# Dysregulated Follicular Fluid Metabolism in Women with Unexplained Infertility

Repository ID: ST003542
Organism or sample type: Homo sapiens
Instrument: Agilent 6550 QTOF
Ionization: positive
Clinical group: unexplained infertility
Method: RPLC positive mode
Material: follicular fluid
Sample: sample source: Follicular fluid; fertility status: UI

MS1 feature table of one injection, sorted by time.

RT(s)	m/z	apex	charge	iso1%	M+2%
410	424.2994	4.0e3	-	-	-
410	293.1724	3.9e3	-	-	-
410	477.2641	3.8e3	-	-	-
410	743.4222	3.7e3	-	-	-
410	508.2628	3.7e3	-	-	-
410	532.3249	3.7e3	-	-	-
410	696.4555	3.6e3	-	-	-
410	532.2844	3.5e3	-	-	-
410	473.1041	2.8e3	-	-	-
410	149.0576	2.4e3	-	-	-
410	139.9856	2.3e3	-	-	-
413	104.0601	1.3e4	-	-	-
413	532.3610	1.2e4	-	-	-
413	133.0624	1.2e4	-	-	-
413	441.2021	1.1e4	-	-	-
413	882.4490	8.6e3	1	52	-
413	499.1569	5.3e3	-	-	-
413	489.1281	5.1e3	-	-	-
413	277.1029	4.9e3	-	-	-
413	531.2813	4.7e3	-	-	-
413	263.1242	4.3e3	-	-	-
413	444.2337	4.2e3	-	-	-
413	440.2033	4.1e3	-	-	-
413	459.2175	3.9e3	-	-	-
413	359.2548	2.6e3	-	-	-
413	199.1086	2.4e3	-	-	-
413	145.0468	2.4e3	-	-	-
417	441.7820	1.5e4	2	55	-
417	547.3264	1.3e4	-	-	-
417	648.3720	7.4e3	-	-	-
417	102.0449	6.5e3	-	-	-
417	288.2479	5.5e3	-	-	-
417	203.1046	4.8e3	-	-	-
417	546.3407	3.8e3	-	-	-
417	478.2904	3.6e3	-	-	-
417	305.1689	2.9e3	-	-	-
417	354.2589	2.7e3	-	-	-
417	135.0427	2.4e3	-	-	-
420	562.3716	1.6e4	-	-	-
420	592.3818	1.2e4	-	-	-
